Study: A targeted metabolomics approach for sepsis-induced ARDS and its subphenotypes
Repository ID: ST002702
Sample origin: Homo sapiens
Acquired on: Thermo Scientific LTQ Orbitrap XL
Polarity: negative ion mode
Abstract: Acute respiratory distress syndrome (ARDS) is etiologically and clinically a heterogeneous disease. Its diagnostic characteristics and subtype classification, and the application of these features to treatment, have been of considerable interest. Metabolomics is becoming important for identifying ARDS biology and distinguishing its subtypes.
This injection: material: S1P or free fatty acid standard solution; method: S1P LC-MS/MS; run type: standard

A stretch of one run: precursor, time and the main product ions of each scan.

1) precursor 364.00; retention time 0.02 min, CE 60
strong (>30%): 164.93 158.98 145.94 115.33 115.31 115.29 105.68 93.40 77.20 77.19 77.18
medium (5-30%): 190.62 166.92 145.97 105.69 105.66 93.42 93.39

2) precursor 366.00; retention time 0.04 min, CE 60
strong (>30%): 349.17 307.12 166.92 145.94 115.33 115.31 105.68 101.35 100.00 93.40 77.20 77.19 66.05

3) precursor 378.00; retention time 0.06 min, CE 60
strong (>30%): 174.96
medium (5-30%): 378.24 373.60 145.96 145.93 145.91 115.33 115.31 115.28 115.27 105.68 105.66 93.42 93.40 93.38 77.20 77.19 77.18

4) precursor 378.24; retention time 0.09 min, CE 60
strong (>30%): 378.24 174.96 78.96
medium (5-30%): 244.96 190.93
weak (<5%): 373.60 242.94 175.96 174.00 146.96 146.94 145.94 145.92 115.32 115.31 115.30 115.29 105.67

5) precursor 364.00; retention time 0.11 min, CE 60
strong (>30%): 364.22 349.17 307.12 174.96 158.98 158.01 157.01 92.93
medium (5-30%): 237.11 226.97 180.92 145.94 115.34 115.31 112.99 105.68 102.96 78.96

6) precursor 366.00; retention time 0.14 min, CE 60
strong (>30%): 364.22 349.17 307.12 145.95 115.34 115.32 115.30 105.69 102.96 94.93 93.41 92.93
medium (5-30%): 228.90 145.98 101.37 93.42 77.21 77.20

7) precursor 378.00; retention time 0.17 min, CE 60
strong (>30%): 174.96
medium (5-30%): 174.00 145.94 115.31 105.68 104.95
weak (<5%): 378.24 373.62 242.94 145.97 115.33 115.32 115.30 93.42 93.41 93.40 77.21 77.20

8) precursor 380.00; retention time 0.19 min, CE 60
strong (>30%): 174.96
medium (5-30%): 373.61 145.94 115.31 105.68 101.39 101.36 93.40 77.19 66.05
weak (<5%): 164.93 108.03 100.00 96.88

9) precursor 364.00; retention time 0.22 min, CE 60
strong (>30%): 307.12 166.92 164.93 158.98 145.97 145.94 145.91 115.33 115.32 115.29 105.69 105.67 93.42 93.42 93.41 93.39 77.21 77.19

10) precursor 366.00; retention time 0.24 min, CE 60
strong (>30%): 307.12 166.92 145.95 115.31 108.03 105.68 101.37 100.00 93.41 77.19 66.05

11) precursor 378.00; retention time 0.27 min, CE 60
strong (>30%): 174.96
medium (5-30%): 190.62 181.92 145.95 115.31 108.03 105.68 101.39 100.00 93.40 77.20 66.05

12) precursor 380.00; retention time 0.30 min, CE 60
strong (>30%): 174.96
medium (5-30%): 373.62 145.94 115.32 105.69 101.36 100.00 93.40 86.34 77.21 66.05

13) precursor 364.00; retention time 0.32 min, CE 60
strong (>30%): 307.12 166.92 164.93 158.98 145.95 115.34 115.32 115.30 105.69 101.36 93.41 77.20
medium (5-30%): 100.00 66.05

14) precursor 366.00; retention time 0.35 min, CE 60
strong (>30%): 307.12 166.92 145.98 145.95 115.34 115.32 115.30 105.70 105.68 105.67 101.39 101.36 93.42 93.41 93.39 77.21 77.20 77.19

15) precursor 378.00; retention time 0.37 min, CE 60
strong (>30%): 174.96
medium (5-30%): 373.63 190.63 168.99 145.97 145.95 115.34 115.32 108.03 105.68 100.00 93.41 77.20 66.05

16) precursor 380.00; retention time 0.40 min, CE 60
strong (>30%): 174.96
medium (5-30%): 373.62 145.95 115.32 115.30 108.03 105.68 101.37 100.00 93.40 77.21 77.18 66.05

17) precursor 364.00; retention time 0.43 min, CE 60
strong (>30%): 307.12 166.92 164.93 158.98 145.97 145.95 145.91 115.33 115.31 115.29 105.68 101.36 93.42 93.41 93.39 77.20 77.19 77.18

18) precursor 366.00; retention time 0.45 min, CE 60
strong (>30%): 307.12 166.92 145.94 115.31 108.03 105.68 104.04 101.35 93.40 77.20 77.18 66.05

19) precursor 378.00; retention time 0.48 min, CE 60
strong (>30%): 174.96
medium (5-30%): 373.60 190.61 145.93 115.31 105.68 101.35 100.00 93.40 77.20 66.05

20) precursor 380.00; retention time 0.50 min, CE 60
strong (>30%): 174.96
medium (5-30%): 373.61 145.94 115.31 108.03 105.68 101.36 100.00 93.40 77.19 66.05

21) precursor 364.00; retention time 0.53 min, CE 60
strong (>30%): 164.93 158.98 145.93 115.33 115.31 115.28 105.68 101.35 93.40 77.20 77.19
medium (5-30%): 190.61 166.92 145.97 115.26 105.69 93.41 93.38

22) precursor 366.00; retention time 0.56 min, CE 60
strong (>30%): 307.12 190.61 166.92 145.97 145.94 145.92 115.33 115.31 115.28 105.69 105.68 101.35 93.41 93.40 93.39 77.20 77.19 77.18

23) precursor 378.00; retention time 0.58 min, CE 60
strong (>30%): 174.96
medium (5-30%): 373.60 145.96 145.94 145.91 115.33 115.31 115.28 105.69 105.68 101.39 101.36 93.41 93.40 93.39 77.20 77.19 77.18

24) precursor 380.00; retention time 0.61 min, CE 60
strong (>30%): 174.96
medium (5-30%): 373.60 190.61 145.94 115.31 108.03 105.67 101.36 100.00 93.40 77.19 66.05

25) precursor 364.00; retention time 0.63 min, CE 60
strong (>30%): 166.92 164.93 158.98 145.97 145.93 115.31 105.67 101.35 93.40 77.19
medium (5-30%): 307.12 100.00 66.05

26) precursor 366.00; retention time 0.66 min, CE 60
strong (>30%): 349.17 307.12 190.61 166.92 145.94 115.31 108.03 105.68 101.39 101.36 100.00 93.40 77.18 66.05

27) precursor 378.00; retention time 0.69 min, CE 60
strong (>30%): 174.96
medium (5-30%): 373.62 190.62 168.99 145.94 115.31 105.68 101.36 100.00 93.41 77.20 66.05

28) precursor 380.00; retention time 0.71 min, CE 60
strong (>30%): 174.96
medium (5-30%): 373.61 190.62 145.94 115.31 108.03 105.68 101.36 100.00 93.40 77.19 66.05

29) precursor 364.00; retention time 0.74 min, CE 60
strong (>30%): 166.92 164.93 158.98 145.94 115.33 115.31 115.29 105.68 93.40 77.20 77.19
medium (5-30%): 307.12 145.97 101.39 101.36 93.42 93.39 77.18

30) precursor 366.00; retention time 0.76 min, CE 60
strong (>30%): 307.12 166.92 145.94 115.31 105.68 101.39 101.36 100.00 96.88 93.40 86.34 77.21 66.05

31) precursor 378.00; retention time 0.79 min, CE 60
strong (>30%): 174.96
medium (5-30%): 373.62 145.94 115.31 108.03 105.68 101.36 100.00 96.88 93.40 77.18 66.05

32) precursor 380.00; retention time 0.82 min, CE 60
strong (>30%): 174.96
medium (5-30%): 373.60 145.94 115.31 105.68 101.36 100.00 93.40 77.20 77.18 66.05

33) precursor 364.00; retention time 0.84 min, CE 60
strong (>30%): 307.12 166.92 164.93 158.98 145.97 145.94 145.91 115.33 115.31 115.29 105.68 93.42 93.40 93.39 77.20 77.19 77.18
medium (5-30%): 66.05

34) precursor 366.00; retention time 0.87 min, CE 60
strong (>30%): 307.12 166.92 145.97 145.94 145.91 115.33 115.31 115.31 115.29 105.70 105.68 101.36 93.42 93.40 93.39 77.21 77.19 66.05

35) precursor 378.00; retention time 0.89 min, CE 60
strong (>30%): 174.96
medium (5-30%): 373.60 145.97 145.94 145.90 115.33 115.31 115.29 105.69 105.68 101.38 101.35 93.41 93.40 93.39 77.20 77.19 77.18

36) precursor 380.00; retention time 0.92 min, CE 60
strong (>30%): 174.96
medium (5-30%): 373.59 145.94 115.31 115.29 105.68 105.66 101.35 100.00 96.88 93.40 77.20 77.19 66.05

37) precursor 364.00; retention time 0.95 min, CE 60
strong (>30%): 307.12 166.92 164.93 158.98 145.97 145.94 145.90 115.33 115.31 115.29 105.69 105.67 101.37 93.41 93.40 93.38 77.20 77.19

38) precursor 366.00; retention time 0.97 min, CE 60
strong (>30%): 307.12 190.61 166.92 145.94 145.91 115.31 115.29 108.03 105.68 101.35 100.00 93.40 77.20 77.18 66.05

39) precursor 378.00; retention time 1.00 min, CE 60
strong (>30%): 174.96
medium (5-30%): 373.62 190.62 145.95 115.31 105.68 101.40 101.36 100.00 96.88 93.41 77.19 66.05

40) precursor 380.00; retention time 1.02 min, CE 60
strong (>30%): 174.96
medium (5-30%): 373.63 190.63 145.95 145.92 115.34 115.32 115.29 105.68 101.40 101.38 101.36 93.42 93.40 93.39 77.21 77.19 77.18

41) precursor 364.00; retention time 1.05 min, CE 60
strong (>30%): 164.93 158.98 145.95 115.32 105.68 93.41
medium (5-30%): 307.12 166.92 145.97 115.34 115.29 105.67 101.36 93.42 93.39 77.20 77.19 66.05

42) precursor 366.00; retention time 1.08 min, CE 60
strong (>30%): 349.17 307.12 190.63 166.92 145.95 115.32 105.68 101.40 100.00 93.41 77.20 66.05

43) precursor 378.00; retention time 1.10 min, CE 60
strong (>30%): 174.96
medium (5-30%): 373.62 190.62 145.95 115.34 115.31 108.03 105.68 101.38 100.00 93.40 77.20 66.05

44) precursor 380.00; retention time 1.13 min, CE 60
strong (>30%): 174.96
medium (5-30%): 373.62 190.62 145.97 145.94 145.91 115.34 115.31 115.29 105.68 101.39 101.36 93.42 93.41 86.34 77.21 77.19 77.18

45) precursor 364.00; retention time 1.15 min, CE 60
strong (>30%): 164.93 158.98 145.95 115.34 115.32 105.69 93.41
medium (5-30%): 307.12 166.92 145.98 115.30 105.70 101.37 93.42 93.39 77.21 77.20 77.19

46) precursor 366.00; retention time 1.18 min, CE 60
strong (>30%): 307.12 190.64 145.96 115.32 108.03 105.69 101.37 100.00 93.41 77.21 66.05

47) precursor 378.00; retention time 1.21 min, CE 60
strong (>30%): 174.96
medium (5-30%): 373.64 190.63 145.95 145.92 115.32 115.30 108.03 105.69 101.36 100.00 93.41 77.21 66.05

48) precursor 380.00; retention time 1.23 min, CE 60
strong (>30%): 174.96
medium (5-30%): 373.63 145.98 145.95 145.92 115.34 115.32 115.30 105.70 105.69 101.39 101.37 93.42 93.41 93.40 77.21 77.20 77.19

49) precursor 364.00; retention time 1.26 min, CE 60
strong (>30%): 164.93 158.98 145.95 115.34 115.32 105.68 93.41
medium (5-30%): 307.12 166.92 145.98 145.92 115.30 105.70 105.67 93.42 77.21 77.19 77.18

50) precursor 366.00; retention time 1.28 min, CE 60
strong (>30%): 307.12 190.63 166.92 145.95 115.32 105.68 101.37 100.00 93.41 86.34 77.20 66.05

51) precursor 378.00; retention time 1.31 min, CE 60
strong (>30%): 174.96
medium (5-30%): 373.64 168.99 145.96 115.32 108.03 105.69 101.37 100.00 93.41 77.21 66.05

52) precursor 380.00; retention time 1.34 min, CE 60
strong (>30%): 174.96
medium (5-30%): 373.63 145.94 115.32 105.68 101.36 100.00 93.41 77.20 66.05

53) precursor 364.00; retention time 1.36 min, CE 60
strong (>30%): 307.12 166.92 164.93 158.98 145.95 115.32 105.68 101.39 93.41 77.20
medium (5-30%): 190.62 100.00 66.05

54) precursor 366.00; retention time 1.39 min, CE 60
strong (>30%): 307.12 166.92 145.94 145.91 115.33 115.31 115.29 105.69 105.68 101.37 93.40 77.19 66.05

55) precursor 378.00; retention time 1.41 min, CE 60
strong (>30%): 174.96
medium (5-30%): 373.60 145.94 115.31 108.03 105.68 101.35 100.00 93.40 86.33 77.19 66.05

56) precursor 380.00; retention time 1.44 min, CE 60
strong (>30%): 174.96
medium (5-30%): 373.61 175.96 145.97 145.94 115.33 115.32 115.31 115.29 105.68 101.37 93.42 93.40 77.20 66.05
weak (<5%): 146.96 108.03 100.00

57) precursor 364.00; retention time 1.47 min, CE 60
strong (>30%): 166.92 164.93 158.98 145.98 145.95 115.34 115.32 115.29 105.68 93.42 93.40 77.21
medium (5-30%): 145.92 115.27 105.70 105.66 93.39 77.20

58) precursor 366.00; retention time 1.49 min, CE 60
strong (>30%): 307.12 190.64 166.92 145.96 115.33 108.03 105.69 101.40 100.00 93.42 77.21 66.05

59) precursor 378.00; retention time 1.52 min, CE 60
strong (>30%): 174.96
medium (5-30%): 373.64 190.63 168.99 145.98 145.95 145.92 115.34 115.32 115.30 108.03 105.71 105.69 100.00 93.41 77.21 77.20 66.05

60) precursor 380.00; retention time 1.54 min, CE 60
strong (>30%): 174.96
medium (5-30%): 373.62 242.94 145.94 115.32 105.68 101.36 100.00 93.41 77.21 77.18 66.05
weak (<5%): 108.03 96.88

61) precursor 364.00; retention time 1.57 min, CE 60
strong (>30%): 307.12 164.93 158.98 145.95 115.34 115.32 105.68 93.41
medium (5-30%): 166.92 145.98 145.92 115.29 101.38 101.36 93.39 77.20 77.19 66.05

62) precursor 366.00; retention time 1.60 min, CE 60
strong (>30%): 349.17 307.12 166.92 145.95 115.33 115.31 115.30 108.03 105.68 102.96 100.00 96.88 93.41 77.20 66.05

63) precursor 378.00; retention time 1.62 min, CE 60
strong (>30%): 174.96
medium (5-30%): 373.64 168.99 145.98 145.96 145.95 115.34 115.32 115.32 115.30 105.69 105.68 101.37 100.00 93.41 77.21 77.20 66.05

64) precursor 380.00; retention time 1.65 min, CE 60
strong (>30%): 174.96
medium (5-30%): 373.64 145.98 145.95 115.34 115.32 115.30 105.70 105.69 101.40 101.38 101.37 93.43 93.41 93.39 77.21 77.20 77.18

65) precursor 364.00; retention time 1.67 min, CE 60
strong (>30%): 166.92 164.93 158.98 145.96 115.35 115.32 105.69 93.43 77.21 77.19
medium (5-30%): 307.12 145.99 145.93 115.30 101.40 101.37 93.41 77.20

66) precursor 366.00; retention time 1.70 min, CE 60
strong (>30%): 307.12 166.92 145.95 115.34 115.33 115.30 105.69 101.38 100.00 96.88 93.41 77.20 66.05

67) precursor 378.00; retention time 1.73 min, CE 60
strong (>30%): 174.96
medium (5-30%): 373.64 145.98 145.95 145.93 115.34 115.32 115.32 115.30 105.69 101.37 100.00 93.43 93.41 93.40 77.21 77.20 77.19

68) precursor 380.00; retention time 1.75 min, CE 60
strong (>30%): 174.96
medium (5-30%): 373.63 145.95 115.32 105.68 101.39 93.41 77.20
weak (<5%): 242.94 146.96 100.00 66.05

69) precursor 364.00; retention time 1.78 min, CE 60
strong (>30%): 166.92 164.93 158.98 145.95 115.34 115.32 115.30 105.68 93.41 77.21 77.20
medium (5-30%): 307.12 145.98 105.66 101.37 93.42 93.39 77.19

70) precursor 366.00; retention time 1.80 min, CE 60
strong (>30%): 307.12 166.92 145.98 145.95 145.92 115.34 115.32 115.29 105.68 105.66 101.39 101.36 93.42 93.41 93.39 77.21 77.20 77.18

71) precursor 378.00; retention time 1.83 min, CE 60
strong (>30%): 174.96
medium (5-30%): 373.62 145.97 145.95 145.92 115.34 115.32 115.31 115.29 105.68 105.66 101.36 100.00 93.42 93.41 93.39 77.19 77.18

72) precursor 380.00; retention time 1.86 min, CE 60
strong (>30%): 174.96
medium (5-30%): 145.94 115.31 105.68
weak (<5%): 373.60 242.94 146.96 108.03 101.36 100.00 93.40 77.20 66.05

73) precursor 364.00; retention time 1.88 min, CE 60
strong (>30%): 164.93 158.98 145.94 115.31 105.68 93.40
medium (5-30%): 307.12 166.92 101.36 86.34 77.19 66.05

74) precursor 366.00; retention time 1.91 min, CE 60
strong (>30%): 307.12 166.92 145.97 145.94 145.91 115.34 115.32 115.31 115.29 105.68 102.96 101.39 93.42 93.40 93.39 77.21 77.19 66.05
